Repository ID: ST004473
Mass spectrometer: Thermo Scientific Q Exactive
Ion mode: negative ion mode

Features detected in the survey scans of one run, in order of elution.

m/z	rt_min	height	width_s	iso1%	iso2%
97.000	16.98	1.5e5	8	-	-
238.859	16.98	1.2e5	7	-	-
230.913	16.98	1.1e5	11	-	-
334.838	16.98	8.3e4	8	-	-
216.994	16.98	8.2e4	10	-	-
155.065	16.98	6.6e4	4	-	-
116.035	16.98	5.8e4	18	-	-
132.946	16.98	4.9e4	9	-	-
256.966	16.99	9.5e4	7	-	-
320.843	16.99	4.7e4	5	-	-
158.995	17.00	4.2e5	12	5	9
294.903	17.00	2.9e5	14	-	-
212.957	17.00	2.4e5	9	-	-
130.060	17.00	2.0e5	317	-	-
256.947	17.00	1.8e5	8	-	-
96.939	17.00	1.8e5	10	-	-
276.854	17.00	1.3e5	6	-	-
94.951	17.00	1.1e5	10	-	-
290.935	17.00	9.7e4	9	-	-
296.901	17.00	7.3e4	6	-	-
78.936	17.00	6.0e4	8	-	-
154.940	17.00	5.3e4	8	-	-
320.862	17.00	4.9e4	5	-	-
412.882	17.00	4.6e4	6	-	-
117.955	17.00	4.5e4	13	-	-
142.975	17.01	3.0e5	15	-	-
318.864	17.01	2.1e5	6	-	-
194.908	17.01	1.8e5	6	-	-
238.917	17.01	1.1e5	6	-	-
116.978	17.01	8.4e4	11	-	-
128.045	17.01	7.9e4	296	-	-
140.997	17.01	7.2e4	3	-	-
112.052	17.02	1.7e5	39	-	-
222.885	17.02	1.1e5	6	-	-
272.895	17.02	7.4e4	4	-	-
198.963	17.02	6.1e4	8	-	-
100.004	17.02	6.1e4	110	-	-
282.887	17.02	5.8e4	5	-	-
262.878	17.02	5.3e4	3	-	-
270.906	17.02	4.3e4	5	-	-
256.864	17.02	4.1e4	4	-	-
276.950	17.03	3.6e5	8	-	-
260.880	17.03	3.0e5	6	-	-
314.906	17.03	2.5e5	8	-	-
112.986	17.03	2.2e5	323	-	-
216.928	17.03	2.1e5	7	-	-
280.908	17.03	1.5e5	6	-	-
358.857	17.03	9.3e4	5	-	-
378.885	17.03	7.3e4	5	-	-
118.951	17.03	6.5e4	6	-	-
206.911	17.03	5.5e4	5	-	-
374.927	17.03	5.2e4	5	-	-
312.917	17.03	4.9e4	4	-	-
254.875	17.03	4.8e4	5	-	-
143.970	17.03	4.5e4	8	-	-
136.017	17.03	4.2e4	8	-	-
130.040	17.03	4.1e4	17	-	-
144.973	17.03	3.7e4	7	-	-
240.973	17.04	2.2e5	8	-	-
396.909	17.04	1.1e5	7	-	-
304.870	17.04	7.1e4	5	-	-
255.971	17.04	4.1e4	8	-	-
266.914	17.04	3.8e4	4	-	-
98.975	17.05	2.0e5	3	-	-
326.851	17.05	1.6e5	6	-	-
180.952	17.05	1.4e5	6	-	-
400.868	17.05	1.2e5	9	-	-
342.825	17.05	1.0e5	6	-	-
366.844	17.05	8.5e4	4	-	-
388.852	17.05	4.4e4	2	-	-
342.883	17.06	2.2e5	5	-	-
214.939	17.06	1.7e5	8	-	-
416.899	17.06	1.2e5	8	-	-
358.953	17.06	9.8e4	8	-	-
386.873	17.06	9.1e4	3	-	-
320.919	17.06	7.5e4	6	-	-
336.888	17.06	7.3e4	6	-	-
424.829	17.06	7.1e4	3	-	-
338.969	17.06	7.1e4	4	-	-
254.932	17.06	5.8e4	5	-	-
283.029	17.06	5.5e4	5	-	-
155.065	17.06	5.4e4	7	-	-
238.901	17.06	5.2e4	5	-	-
478.911	17.06	5.0e4	5	-	-
384.893	17.07	3.6e5	6	-	-
336.971	17.07	3.6e5	8	-	-
400.925	17.07	3.3e5	7	-	-
310.878	17.07	3.2e5	6	-	-
134.973	17.07	2.3e5	11	-	-
222.943	17.07	1.8e5	7	-	-
140.997	17.07	1.8e5	3	-	-
362.911	17.07	1.4e5	5	-	-
274.961	17.07	1.3e5	7	-	-
408.854	17.07	1.2e5	4	-	-
256.921	17.07	1.2e5	6	-	-
121.031	17.07	1.1e5	27	-	-
288.896	17.07	1.1e5	5	-	-
288.915	17.07	9.9e4	5	-	-
304.888	17.07	9.4e4	5	-	-
416.842	17.07	8.7e4	5	-	-
82.030	17.07	7.4e4	78	-	-
490.858	17.07	7.3e4	5	-	-
107.036	17.07	7.3e4	5	-	-
296.958	17.07	6.8e4	6	-	-
328.907	17.07	5.4e4	5	-	-
466.896	17.08	3.0e5	6	-	-
240.992	17.08	2.5e5	15	-	-
264.934	17.08	1.8e5	7	-	-
370.899	17.08	1.3e5	6	-	-
109.041	17.08	1.2e5	37	-	-
260.937	17.08	1.1e5	5	-	-
177.983	17.08	1.0e5	8	-	-
182.988	17.08	9.3e4	8	-	-
322.893	17.08	9.0e4	5	-	-
378.962	17.08	7.9e4	5	-	-
224.916	17.08	7.9e4	6	-	-
86.025	17.08	7.7e4	10	-	-
284.898	17.08	7.6e4	3	-	-
157.006	17.08	7.1e4	5	-	-
176.044	17.08	6.1e4	6	-	-
254.961	17.08	5.9e4	10	-	-
141.194	17.08	4.9e4	3	-	-
442.935	17.09	4.1e5	8	-	-
320.914	17.09	1.5e5	6	-	-
127.040	17.09	8.5e4	324	-	-
468.876	17.09	7.6e4	6	-	-
99.926	17.09	5.8e4	4	-	-
80.012	17.09	5.6e4	7	-	-
300.930	17.09	4.9e4	5	-	-
144.975	17.10	3.6e5	11	-	-
482.928	17.10	2.6e5	6	-	-
418.974	17.10	2.5e5	8	-	-
334.896	17.10	2.1e5	11	-	-
564.931	17.10	1.9e5	7	-	-
548.899	17.10	1.7e5	8	-	-
350.870	17.10	1.5e5	5	-	-
158.939	17.10	1.5e5	6	-	-
424.886	17.10	1.1e5	4	-	-
206.950	17.10	1.0e5	7	-	-
432.873	17.10	9.1e4	5	-	-
356.964	17.10	8.2e4	5	-	-
206.975	17.10	7.7e4	3	-	-
261.979	17.10	6.8e4	8	-	-
178.963	17.10	6.2e4	9	-	-
380.935	17.11	4.3e5	9	-	-
244.963	17.11	4.3e5	11	-	-
524.938	17.11	3.7e5	10	-	-
458.966	17.11	2.9e5	8	-	-
201.020	17.11	2.1e5	12	-	-
346.938	17.11	2.0e5	7	-	-
392.881	17.11	2.0e5	7	-	-
198.965	17.11	1.5e5	8	-	-
194.906	17.11	1.4e5	4	-	-
354.925	17.11	1.2e5	7	-	-
498.902	17.11	1.1e5	5	-	-
506.889	17.11	1.0e5	3	-	-
388.922	17.11	9.3e4	5	-	-
402.916	17.11	8.9e4	6	-	-
608.920	17.11	8.8e4	3	-	-
221.948	17.11	8.5e4	7	-	-
572.861	17.11	8.1e4	3	-	-
588.892	17.11	7.3e4	5	-	-
386.949	17.11	7.3e4	6	-	-
283.023	17.11	6.7e4	7	-	-
526.936	17.11	6.2e4	3	-	-
345.953	17.11	5.1e4	5	-	-
362.994	17.11	4.7e4	3	-	-
258.987	17.12	4.1e5	17	-	-
101.981	17.12	3.5e5	5	-	-
376.907	17.12	3.4e5	12	-	-
408.912	17.12	3.4e5	7	-	-
180.931	17.12	2.0e5	6	-	-
130.060	17.12	2.0e5	3	-	-
268.924	17.12	2.0e5	8	-	-
452.902	17.12	1.4e5	7	-	-
198.981	17.12	1.3e5	10	-	-
248.960	17.12	1.2e5	7	-	-
296.943	17.12	1.1e5	7	-	-
99.038	17.13	2.7e5	6	-	-
181.087	17.13	2.5e5	5	-	-
240.947	17.13	2.1e5	9	-	-
474.884	17.13	2.0e5	7	-	-
280.984	17.13	1.7e5	15	-	-
540.969	17.13	1.1e5	6	-	-
306.919	17.13	1.1e5	8	-	-
712.905	17.13	1.1e5	6	-	-
482.871	17.13	9.6e4	8	-	-
596.879	17.13	8.4e4	3	-	-
236.065	17.13	7.9e4	7	-	-
458.910	17.14	3.2e5	8	-	-
305.192	17.14	2.2e5	8	-	-
247.105	17.14	1.5e5	6	-	-
630.903	17.14	1.4e5	8	-	-
428.940	17.14	1.3e5	8	-	-
646.934	17.14	1.3e5	6	-	-
438.907	17.14	7.8e4	5	-	-
584.959	17.14	7.3e4	3	-	-
262.929	17.14	5.8e4	5	-	-
490.915	17.15	2.7e5	8	-	-
572.918	17.15	1.9e5	8	-	-
280.969	17.15	1.3e5	10	-	-
263.149	17.15	1.3e5	5	-	-
345.219	17.15	9.9e4	6	-	-
495.917	17.15	9.8e4	3	-	-
387.268	17.15	9.1e4	7	-	-
212.090	17.15	8.4e4	7	-	-
329.175	17.15	7.8e4	5	-	-
179.976	17.15	7.7e4	9	-	-
174.955	17.15	7.5e4	5	-	-
138.970	17.15	7.3e4	6	-	-
462.938	17.15	2.3e5	9	-	-
436.928	17.15	2.2e5	7	-	-
232.979	17.15	2.2e5	7	-	-
556.887	17.15	1.9e5	8	-	-
720.893	17.15	1.7e5	7	-	-
638.890	17.15	1.6e5	10	-	-
500.977	17.15	1.5e5	8	-	-
385.954	17.15	1.2e5	6	-	-
232.925	17.15	1.1e5	3	-	-
525.999	17.15	1.1e5	8	-	-
544.940	17.15	1.0e5	8	-	-
140.799	17.15	1.0e5	6	-	-
427.957	17.15	9.2e4	7	-	-
588.835	17.15	7.8e4	5	-	-
99.047	17.15	7.5e4	3	-	-
404.003	17.16	3.1e5	16	-	-
248.985	17.16	2.3e5	13	-	-
592.947	17.16	2.0e5	11	-	-
279.990	17.16	1.7e5	11	-	-
329.980	17.16	1.7e5	12	-	-
369.972	17.16	1.4e5	4	-	-
484.919	17.16	1.3e5	6	-	-
173.957	17.16	1.2e5	6	-	-
299.006	17.16	1.2e5	9	-	-
678.882	17.16	1.1e5	4	-	-
486.982	17.16	1.0e5	7	-	-
206.975	17.16	9.1e4	3	-	-
283.029	17.16	5.0e4	3	-	-
510.943	17.17	2.4e5	7	-	-
654.921	17.17	2.1e5	8	-	-
330.964	17.17	2.0e5	11	-	-
470.925	17.17	1.4e5	8	-	-
96.939	17.17	1.1e5	10	-	-
496.949	17.17	8.4e4	7	-	-
606.941	17.18	3.5e5	11	-	-
304.940	17.19	3.8e5	12	-	-
540.912	17.19	3.4e5	12	-	-
568.986	17.19	3.1e5	15	-	-
98.975	17.19	3.0e5	6	-	-
180.931	17.19	3.0e5	11	-	-
674.950	17.19	2.9e5	12	-	-
518.930	17.19	1.9e5	8	-	-
580.905	17.19	1.7e5	13	-	-
232.965	17.19	1.4e5	10	-	-
451.975	17.19	1.3e5	14	-	-
536.918	17.19	1.3e5	4	-	-
564.874	17.19	1.3e5	9	-	-
483.937	17.19	1.2e5	3	-	-
446.929	17.19	1.1e5	4	-	-
221.031	17.19	1.1e5	3	-	-
517.955	17.20	3.0e5	4	-	-
443.996	17.20	2.8e5	11	-	-
606.999	17.20	2.0e5	13	-	-
246.857	17.20	1.8e5	14	-	-
101.010	17.20	1.6e5	10	-	-
487.930	17.20	1.6e5	8	-	-
141.194	17.20	1.5e5	3	-	-
328.794	17.20	1.4e5	12	-	-
155.032	17.20	1.1e5	12	-	-
512.958	17.21	2.5e5	10	-	-
471.956	17.21	1.7e5	8	-	-
736.924	17.21	1.4e5	7	-	-
646.877	17.21	1.3e5	13	-	-
503.934	17.21	1.3e5	5	-	-
521.968	17.21	1.2e5	4	-	-
600.934	17.22	2.0e5	10	-	-
491.952	17.22	1.4e5	4	-	-
624.484	17.22	9.4e4	4	-	-
370.981	17.23	1.2e5	10	-	-
508.938	17.23	1.1e5	7	-	-
74.024	17.23	1.1e5	4	-	-
386.784	17.24	2.8e5	6	-	-
287.977	17.24	2.8e5	14	-	-
528.932	17.24	2.2e5	12	-	-
591.971	17.24	2.2e5	11	-	-
82.003	17.24	1.9e5	8	-	-
136.991	17.24	1.3e5	65	-	-
615.952	17.24	1.2e5	2	-	-
475.950	17.25	3.7e5	4	-	-
227.005	17.25	1.8e5	11	-	-
667.939	17.25	9.9e4	4	-	-
860.937	17.26	2.4e5	13	-	-
410.003	17.26	2.1e5	8	-	-
589.930	17.26	2.1e5	2	-	-
565.940	17.26	1.9e5	8	-	-
650.988	17.26	1.5e5	3	-	-
802.896	17.26	1.2e5	8	-	-
137.028	17.26	1.1e5	8	-	-
369.980	17.27	3.6e5	18	-	-
411.983	17.27	3.3e5	12	-	-
688.945	17.27	3.0e5	15	-	-
263.149	17.27	2.4e5	11	-	-
422.968	17.27	2.4e5	4	-	-
744.911	17.27	2.3e5	8	-	-
756.953	17.27	2.3e5	3	-	-
340.990	17.27	2.1e5	11	-	-
213.086	17.27	2.1e5	20	-	-
454.945	17.27	2.0e5	7	-	-
180.038	17.27	1.8e5	6	-	-
522.954	17.27	1.7e5	11	-	-
700.926	17.27	1.6e5	6	-	-
411.253	17.27	1.5e5	23	-	-
346.011	17.28	3.1e5	24	-	-
120.016	17.28	3.1e5	4	-	-
493.985	17.28	2.9e5	12	-	-
573.956	17.28	2.9e5	6	-	-
532.954	17.28	2.5e5	9	-	-
552.027	17.28	2.4e5	5	-	-
492.006	17.28	2.0e5	15	-	-
245.997	17.28	1.7e5	11	-	-
541.978	17.28	1.6e5	5	-	-
329.175	17.28	1.4e5	12	-	-
247.106	17.28	1.4e5	12	-	-
493.340	17.28	6.6e4	4	-	-
712.963	17.29	4.1e5	12	-	-
602.976	17.29	3.5e5	8	-	-
778.935	17.29	3.3e5	6	-	-
536.947	17.29	3.2e5	13	-	-
647.943	17.29	2.6e5	7	-	-
404.998	17.29	2.4e5	12	-	-
729.946	17.29	2.3e5	6	-	-
558.454	17.29	2.2e5	5	-	-
495.946	17.29	2.1e5	10	-	-
595.461	17.29	1.6e5	9	-	-
314.969	17.29	1.4e5	15	-	-
682.964	17.29	1.4e5	4	-	-
619.453	17.29	1.3e5	7	-	-
905.986	17.29	1.2e5	3	-	-
98.975	17.30	2.8e5	3	-	-
561.975	17.30	2.8e5	7	-	-
412.967	17.30	2.4e5	18	-	-
824.960	17.30	2.4e5	5	-	-
794.966	17.30	2.4e5	13	-	-
942.941	17.30	1.9e5	16	-	-
616.989	17.30	1.7e5	5	-	-
138.988	17.30	1.5e5	3	-	-
553.959	17.30	3.3e5	14	-	-
344.812	17.30	3.1e5	6	-	-
651.937	17.30	2.8e5	8	-	-
660.955	17.30	1.9e5	17	-	-
464.471	17.30	1.6e5	6	-	-
120.020	17.31	2.7e5	12	-	-
517.452	17.31	2.2e5	7	-	-
180.041	17.31	2.0e5	13	-	-
478.974	17.31	1.9e5	7	-	-
764.940	17.31	1.9e5	8	-	-
225.994	17.31	1.9e5	3	-	-
307.998	17.31	1.6e5	5	-	-
582.980	17.32	4.3e5	13	-	-
636.994	17.32	2.8e5	6	-	-
569.934	17.32	2.5e5	10	-	-
662.908	17.32	2.1e5	12	-	-
157.012	17.32	1.1e5	6	-	-
183.013	17.33	3.2e5	23	-	-
442.964	17.33	2.6e5	10	-	-
236.065	17.33	1.9e5	7	-	-
546.962	17.33	1.8e5	5	-	-
87.045	17.33	1.7e5	10	-	-
203.032	17.33	1.4e5	5	-	-
577.949	17.34	3.8e5	7	-	-
610.935	17.34	3.0e5	16	-	-
607.972	17.34	2.3e5	10	-	-
248.997	17.34	2.1e5	16	-	-
827.921	17.34	2.0e5	7	-	-
908.917	17.34	1.8e5	8	-	-
171.027	17.34	1.3e5	13	-	-
599.455	17.35	4.1e5	22	-	-
121.014	17.35	2.3e5	8	-	-
838.956	17.35	1.8e5	14	-	-
265.075	17.35	1.6e5	9	-	-
154.947	17.35	6.8e4	3	-	-
345.223	17.36	2.5e5	3	-	-
199.170	17.36	2.4e5	6	-	-
422.968	17.36	2.1e5	5	-	-
563.956	17.36	2.0e5	7	-	-
131.091	17.36	1.3e5	7	-	-
412.992	17.37	4.1e5	26	-	-
669.966	17.37	3.4e5	15	-	-
986.009	17.37	3.3e5	6	-	-
118.969	17.37	2.5e5	12	-	-
712.935	17.37	2.2e5	10	-	-
745.919	17.37	1.8e5	3	-	-
692.939	17.38	4.2e5	7	-	-
265.017	17.38	4.0e5	28	-	-
700.954	17.38	3.8e5	12	-	-
614.958	17.38	3.7e5	7	-	-
717.966	17.38	3.5e5	10	-	-
804.953	17.38	3.5e5	4	-	-
676.965	17.38	3.4e5	8	-	-
643.978	17.38	2.4e5	3	-	-
